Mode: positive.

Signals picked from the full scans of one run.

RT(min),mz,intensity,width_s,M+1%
17.24,602.566,4.3e1,4,-
17.24,637.652,2.7e1,4,-
17.24,677.682,2.5e1,7,-
17.24,612.559,2.3e1,5,-
17.24,558.511,2.2e1,7,-
17.24,470.478,1.4e1,5,-
17.24,111.019,1.2e1,5,-
17.25,650.649,5.4e1,4,-
17.25,609.617,4.0e1,7,-
17.25,673.664,2.1e1,6,-
17.25,503.425,2.0e1,5,-
17.25,698.661,1.7e1,6,-
17.25,479.433,1.5e1,3,-
17.26,621.617,4.7e1,7,-
17.26,547.497,3.2e1,5,-
17.26,551.534,3.1e1,4,-
17.26,443.349,2.9e1,9,-
17.26,489.412,1.9e1,7,-
17.26,543.463,1.6e1,7,-
17.27,605.592,3.4e1,3,-
17.27,506.474,3.3e1,8,-
17.27,537.520,3.2e1,8,-
17.27,656.633,2.4e1,2,-
17.27,626.637,2.3e1,5,-
17.27,527.422,2.0e1,3,-
17.27,724.688,1.9e1,3,-
17.28,146.984,4.4e1,24,-
17.28,635.633,4.0e1,4,-
17.28,419.321,2.8e1,4,-
17.28,740.699,1.4e1,5,-
17.28,124.090,1.4e1,2,-
17.28,466.437,1.4e1,7,-
17.28,578.569,5.2e1,4,-
17.28,650.660,4.8e1,4,-
17.28,664.685,4.0e1,3,-
17.28,670.634,3.1e1,7,-
17.28,535.505,2.5e1,5,-
17.28,170.098,1.6e1,3,-
17.28,527.547,1.5e1,4,-
17.29,616.578,3.7e1,6,-
17.29,593.586,3.5e1,4,-
17.29,508.491,2.5e1,8,-
17.29,675.661,2.5e1,6,-
17.29,663.659,2.4e1,5,-
17.29,694.745,2.1e1,3,-
17.29,491.426,2.0e1,5,-
17.30,602.561,4.5e1,4,-
17.30,226.965,2.8e1,5,-
17.30,523.496,2.5e1,6,-
17.30,532.468,2.3e1,4,-
17.30,517.452,2.1e1,12,-
17.30,331.218,1.4e1,4,-
17.31,552.559,5.8e1,5,-
17.31,526.538,3.3e1,10,-
17.31,569.600,1.9e1,5,-
17.31,746.744,1.7e1,4,-
17.32,579.566,4.2e1,7,-
17.32,658.626,3.9e1,8,-
17.32,217.110,2.8e1,18,-
17.32,112.089,2.5e1,25,-
17.32,102.090,2.3e1,3,-
17.32,496.491,2.3e1,5,-
17.32,559.487,2.2e1,8,-
17.32,250.188,2.1e1,5,-
17.32,531.471,2.1e1,8,-
17.32,505.467,2.1e1,3,-
17.32,304.982,1.1e1,7,-
17.32,315.181,1.1e1,5,-
17.33,578.560,5.6e1,3,-
17.33,618.599,5.5e1,5,-
17.33,591.564,3.1e1,11,-
17.33,600.544,3.0e1,6,-
17.33,512.528,2.3e1,4,-
17.33,511.505,1.7e1,5,-
17.34,593.564,3.5e1,5,-
17.34,273.172,3.4e1,4,-
17.34,680.709,2.7e1,7,-
17.34,693.716,2.0e1,6,-
17.34,461.393,1.5e1,4,-
17.34,465.430,1.2e1,4,-
17.34,555.468,1.1e1,4,-
17.34,182.193,3.6e1,14,-
17.34,672.651,3.5e1,6,-
17.34,581.588,2.9e1,4,-
17.34,628.592,2.8e1,7,-
17.34,129.993,2.7e1,12,-
17.34,539.539,2.7e1,10,-
17.34,229.147,1.6e1,5,-
17.35,604.579,5.7e1,10,-
17.35,552.545,5.2e1,7,-
17.35,651.665,3.0e1,8,-
17.35,663.670,2.8e1,4,-
17.35,716.695,2.2e1,4,-
17.35,904.698,1.5e1,4,-
17.35,711.645,1.1e1,5,-
17.36,443.341,2.8e1,10,-
17.36,170.105,1.8e1,5,-
17.37,634.633,5.9e1,7,-
17.37,567.565,2.9e1,4,-
17.37,535.508,2.7e1,2,-
17.38,352.360,5.2e1,3,-
17.38,538.534,5.1e1,6,-
17.38,546.498,3.3e1,8,-
17.38,706.709,2.6e1,6,-
17.38,520.490,2.6e1,8,-
17.38,570.610,2.6e1,6,-
17.38,708.725,2.2e1,4,-
17.38,399.309,1.9e1,4,-
17.38,617.593,1.8e1,4,-
17.38,756.720,1.4e1,2,-
17.38,157.089,1.1e1,5,-
17.39,574.533,3.9e1,20,-
17.39,635.618,2.7e1,3,-
17.39,516.445,1.8e1,8,-
17.39,604.593,5.3e1,8,-
17.39,664.672,4.4e1,6,-
17.39,674.664,3.7e1,4,-
17.39,678.688,3.5e1,5,-
17.39,510.513,3.2e1,5,-
17.39,521.488,2.5e1,9,-
17.39,712.685,2.1e1,7,-
17.39,495.484,1.6e1,4,-
17.39,485.391,1.0e1,4,-
17.40,666.693,3.2e1,7,-
17.40,619.595,3.0e1,5,-
17.40,591.574,2.7e1,7,-
17.40,563.550,2.4e1,4,-
17.40,556.585,2.1e1,5,-
17.40,453.415,1.4e1,4,-
17.40,467.439,1.2e1,4,-
17.41,650.658,4.6e1,5,-
17.41,684.647,3.1e1,11,-
17.41,265.976,3.1e1,5,-
17.41,593.585,3.1e1,4,-
17.41,547.503,2.7e1,10,-
17.41,570.489,2.4e1,6,-
17.41,601.549,2.4e1,4,-
17.42,686.667,3.2e1,8,-
17.42,586.532,2.7e1,5,-
17.42,625.669,2.4e1,6,-
17.42,525.509,1.9e1,6,-
17.42,756.734,1.7e1,5,-
17.42,479.435,1.4e1,5,-
17.42,250.184,1.0e1,4,-
17.43,578.563,6.0e1,8,-
17.43,582.595,4.7e1,5,-
17.43,529.442,1.6e1,3,-
17.43,653.665,1.6e1,5,-
17.43,170.098,1.4e1,4,-
17.43,477.428,1.3e1,4,-
17.44,624.643,4.9e1,4,-
17.44,538.545,4.9e1,3,-
17.44,616.582,3.7e1,5,-
17.44,692.698,2.5e1,4,-
17.44,491.437,2.1e1,6,-
17.44,740.704,1.4e1,7,-
17.45,524.522,4.6e1,7,-
17.45,637.646,3.3e1,9,-
17.45,733.562,1.6e1,5,-
17.45,530.483,1.5e1,4,-
17.45,667.682,1.5e1,6,-
17.45,226.961,4.1e1,12,-
17.45,565.556,3.7e1,8,-
17.45,543.465,1.9e1,6,-
17.46,676.688,4.4e1,4,-
17.46,591.564,3.5e1,5,-
17.46,171.155,1.8e1,10,-
17.47,621.631,4.1e1,5,-
17.47,492.446,1.9e1,11,-
17.48,609.611,4.4e1,5,-
17.48,522.503,3.6e1,9,-
17.48,651.646,2.9e1,3,-
17.48,547.490,2.8e1,3,-
17.48,503.437,1.9e1,9,-
17.49,578.577,5.5e1,5,-
17.49,662.657,5.0e1,11,-
17.49,649.638,3.0e1,3,-
17.49,717.697,1.4e1,3,-
17.49,463.406,1.3e1,11,-
17.50,646.631,5.9e1,23,-
17.50,618.598,5.5e1,6,-
17.50,610.640,4.6e1,5,-
17.50,702.689,3.0e1,5,-
17.50,675.673,2.8e1,4,-
17.50,628.593,2.2e1,2,-
17.50,149.027,1.0e1,3,-
17.50,538.536,5.2e1,4,-
17.50,558.488,2.5e1,4,-
17.50,555.455,2.4e1,3,-
17.50,659.625,2.3e1,3,-
17.50,617.591,2.2e1,6,-
17.51,564.551,6.0e1,10,-
17.51,650.670,4.6e1,14,-
17.51,549.514,3.0e1,7,-
17.51,546.506,2.9e1,3,-
17.51,523.497,2.3e1,5,-
17.51,105.957,1.5e1,2,-
17.51,450.419,1.5e1,6,-
17.51,511.507,1.3e1,5,-
17.52,576.551,5.4e1,15,-
17.52,273.171,5.0e1,15,-
17.52,602.574,4.9e1,10,-
17.52,136.025,2.8e1,10,-
17.53,596.602,4.8e1,4,-
17.53,664.664,4.4e1,4,-
17.53,678.696,3.6e1,5,-
17.53,704.701,3.3e1,6,-
17.53,535.497,3.2e1,12,-
17.53,537.511,2.7e1,8,-
17.53,479.439,1.5e1,4,-
17.53,102.097,1.5e1,4,-
17.54,547.503,3.2e1,8,-
17.54,692.709,2.8e1,4,-
17.54,645.616,2.5e1,4,-
17.54,544.480,1.6e1,4,-
17.55,618.592,5.7e1,10,-
17.55,590.573,4.3e1,5,-
17.55,635.632,3.4e1,3,-
17.55,595.606,2.9e1,9,-
17.56,582.602,5.3e1,7,-
17.56,554.577,4.2e1,10,-
17.56,658.635,3.5e1,15,-
17.56,523.514,2.9e1,7,-
17.56,519.463,2.5e1,12,-
17.56,496.485,2.4e1,9,-
17.56,545.476,2.4e1,9,-
17.56,598.622,2.2e1,4,-
17.56,666.679,4.3e1,5,-
17.56,563.538,3.4e1,6,-
17.56,112.088,2.5e1,9,-
17.56,673.664,1.8e1,3,-
17.56,482.836,1.7e1,4,-
17.56,466.434,1.4e1,5,-
17.57,636.639,6.0e1,17,-
17.57,182.193,3.7e1,9,-
17.57,644.606,3.6e1,6,-
17.57,665.681,2.1e1,3,-
17.57,657.612,1.7e1,3,-
17.58,596.610,5.5e1,11,-
17.58,639.662,2.8e1,3,-
17.58,557.472,2.6e1,8,-
17.58,326.888,1.9e1,6,-
17.58,259.166,1.6e1,5,-
17.59,561.515,3.0e1,5,-
17.59,217.111,2.5e1,8,-
17.59,543.465,2.2e1,7,-
17.59,720.713,1.7e1,4,-
17.60,783.194,5.5e1,3,-
17.60,650.665,4.6e1,5,-
17.60,512.521,2.9e1,7,-
17.60,730.722,2.5e1,4,69
17.60,129.987,2.2e1,5,-
17.60,760.758,1.2e1,5,-
17.61,524.525,3.3e1,4,-
17.61,593.597,3.1e1,6,-
17.61,609.614,2.8e1,4,-
17.61,145.992,1.9e1,4,-
17.61,707.721,1.4e1,6,-
17.61,660.644,5.2e1,8,-
17.61,632.605,4.6e1,5,-
17.61,619.610,2.3e1,4,-
17.61,147.988,1.1e1,4,-
17.61,663.479,1.0e1,3,-
17.62,635.616,3.8e1,3,-
17.62,621.612,3.5e1,3,-
17.62,649.650,3.1e1,4,-
17.62,679.705,2.0e1,8,-
17.62,605.904,1.8e1,7,-
17.63,636.650,6.0e1,2,-
17.63,566.559,5.6e1,7,-
17.63,674.646,3.9e1,6,-
17.63,698.679,2.5e1,4,-
17.63,712.653,1.6e1,5,-
17.63,190.992,1.3e1,4,-
17.64,538.543,4.4e1,3,-
17.64,362.936,4.2e1,7,-
17.64,658.629,3.5e1,4,-
17.64,714.701,2.5e1,8,-
17.64,651.667,2.0e1,4,-
17.64,750.777,1.6e1,6,-
17.64,702.881,1.4e1,5,-
17.64,399.317,1.3e1,6,-
17.65,566.569,6.0e1,17,59
17.65,604.575,5.5e1,13,-
17.65,664.686,4.9e1,7,-
17.65,522.507,3.7e1,7,-
17.65,670.615,2.6e1,8,-
17.65,631.603,2.5e1,7,-
17.65,699.654,2.0e1,4,-
17.65,102.093,1.8e1,5,-
17.65,476.406,1.3e1,6,-
17.66,616.580,4.5e1,11,-
17.66,644.601,4.1e1,5,-
17.66,676.687,3.4e1,6,-
17.66,413.279,3.3e1,3,-
17.66,577.545,3.3e1,5,-
17.66,498.904,3.1e1,8,-
17.66,647.636,3.1e1,3,-
17.66,634.886,2.7e1,6,-
17.66,401.955,2.4e1,4,-
17.66,584.513,2.2e1,3,-
17.66,614.569,2.1e1,6,-
17.66,532.503,2.0e1,4,-
17.66,497.478,2.0e1,4,-
17.66,326.882,1.9e1,4,-
17.66,492.438,1.8e1,6,-
17.66,242.931,1.1e1,5,-
17.67,469.937,3.3e1,8,-
17.67,494.466,2.3e1,5,-
17.67,536.522,5.3e1,8,-
17.67,658.640,4.2e1,10,56
17.67,668.652,3.0e1,3,-
17.67,600.553,2.8e1,6,-
17.67,523.505,2.6e1,7,-
17.67,730.741,2.3e1,5,-
17.67,490.426,2.0e1,4,-
17.67,515.446,1.9e1,7,-
17.67,613.560,1.7e1,6,-
17.68,430.916,5.2e1,6,-
17.68,602.565,4.6e1,9,-
17.68,692.717,3.7e1,7,-
17.68,560.515,3.4e1,12,-
17.68,547.495,3.0e1,7,-
17.68,686.679,2.8e1,5,-
17.68,597.511,2.1e1,3,-
17.68,700.695,2.0e1,5,-
17.68,760.739,1.8e1,4,-
17.68,478.438,1.5e1,3,-
17.68,438.398,1.4e1,3,-
17.69,578.566,5.8e1,3,-
17.69,588.543,4.4e1,14,-
17.69,595.605,4.0e1,10,-
17.69,715.692,1.8e1,8,-
17.69,124.090,1.2e1,4,-
17.69,107.970,1.0e1,8,-
17.70,564.555,5.6e1,7,-
17.70,618.604,5.2e1,6,-
17.70,676.673,4.6e1,4,-
17.70,621.623,4.2e1,6,-
17.70,510.506,3.6e1,5,-
17.70,674.670,3.3e1,3,-
17.70,661.644,3.1e1,7,-
17.70,273.176,2.4e1,4,-
17.70,689.684,2.2e1,5,-
17.70,555.590,2.1e1,4,-
17.70,484.479,1.5e1,7,-
17.70,480.470,1.4e1,5,-
17.70,768.740,1.2e1,5,-
17.70,157.088,1.1e1,6,-
17.71,540.554,3.8e1,6,-
17.71,565.558,3.6e1,7,-
17.71,649.645,3.4e1,5,-
17.71,597.629,2.7e1,5,-
17.71,482.479,2.4e1,5,-
17.71,570.596,2.4e1,4,-
17.71,530.446,1.2e1,4,-
17.72,624.640,4.8e1,5,-
17.72,535.495,3.6e1,6,-
17.72,690.697,3.5e1,7,-
17.72,688.680,2.8e1,5,-
17.72,614.558,2.7e1,3,-
17.72,521.482,2.6e1,6,-
17.72,147.990,1.5e1,4,-
17.72,632.609,5.8e1,7,-
17.72,554.572,4.7e1,6,-
17.72,688.670,3.9e1,6,-
17.72,553.541,3.3e1,4,-
17.72,581.579,3.3e1,5,-
17.72,651.663,2.9e1,4,-
17.72,506.469,2.8e1,10,-
17.72,129.991,2.5e1,6,-
17.72,828.742,1.1e1,5,-
17.73,562.537,4.7e1,10,-
17.73,524.520,4.1e1,5,-
17.73,676.686,3.6e1,5,-
17.73,561.520,3.5e1,5,-
17.73,549.517,3.3e1,3,-
17.73,631.594,3.2e1,3,-
17.73,543.466,2.9e1,4,-
17.73,675.657,2.6e1,7,-
17.73,572.534,2.5e1,3,-
17.73,734.750,2.4e1,4,-
17.73,511.519,2.4e1,5,-
17.73,391.298,2.1e1,4,-
17.74,590.562,5.3e1,7,-
17.74,550.539,5.1e1,10,-
17.74,644.616,4.3e1,16,-
17.74,522.501,4.0e1,5,-
17.74,563.532,3.3e1,3,-
17.74,551.544,3.1e1,5,-
17.74,537.517,2.7e1,10,-
17.74,507.459,2.6e1,7,-
17.74,491.436,2.1e1,4,-
17.74,215.130,2.0e1,5,-
17.74,461.386,1.3e1,4,-
17.74,669.553,1.1e1,4,-
17.75,578.573,5.7e1,7,-
17.75,593.586,4.0e1,9,-
17.75,565.542,3.9e1,4,-
17.75,605.584,3.8e1,6,-
